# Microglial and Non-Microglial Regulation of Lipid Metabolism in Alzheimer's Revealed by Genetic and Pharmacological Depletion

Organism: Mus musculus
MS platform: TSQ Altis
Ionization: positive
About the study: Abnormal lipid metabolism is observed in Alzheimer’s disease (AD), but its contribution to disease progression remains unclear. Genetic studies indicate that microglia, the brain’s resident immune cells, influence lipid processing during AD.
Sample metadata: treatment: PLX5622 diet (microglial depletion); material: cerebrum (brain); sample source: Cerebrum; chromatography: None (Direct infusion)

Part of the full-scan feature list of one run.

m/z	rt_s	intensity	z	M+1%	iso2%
921.0	7	2.2e5	-	-	-
934.2	8	2.0e5	-	-	-
868.9	8	1.6e5	-	-	-
666.3	8	1.6e5	-	-	-
920.1	10	2.0e5	-	-	-
569.8	10	2.0e5	-	-	-
997.0	10	1.7e5	-	-	-
862.2	11	2.1e5	-	-	-
574.9	11	1.9e5	-	-	-
641.9	11	1.6e5	-	-	-
556.0	11	1.6e5	-	-	-
568.0	11	1.4e5	-	-	-
542.7	11	1.1e5	-	-	-
627.0	12	2.0e5	-	-	-
959.9	12	1.9e5	-	-	-
928.9	12	1.9e5	-	-	-
619.2	12	1.8e5	-	-	-
512.9	12	1.6e5	-	-	-
644.4	12	1.6e5	-	-	-
956.8	13	2.2e5	-	-	-
904.0	13	2.1e5	-	-	-
976.9	13	1.9e5	-	-	-
684.9	13	1.8e5	-	-	-
600.5	13	1.8e5	-	-	-
626.3	13	1.4e5	-	-	-
504.9	14	1.9e5	-	-	-
578.0	14	1.7e5	-	-	-
597.7	14	1.6e5	-	-	-
883.1	15	1.7e5	-	-	-
587.1	15	1.5e5	-	-	-
610.1	15	1.3e5	-	-	-
876.4	16	2.1e5	-	-	-
976.1	16	2.1e5	-	-	-
951.7	16	2.0e5	-	-	-
959.1	16	1.8e5	-	-	-
650.2	16	1.5e5	-	-	-
595.8	17	1.5e5	-	-	-
859.3	18	2.2e5	-	-	-
926.7	18	1.9e5	-	-	-
973.2	18	1.8e5	-	-	-
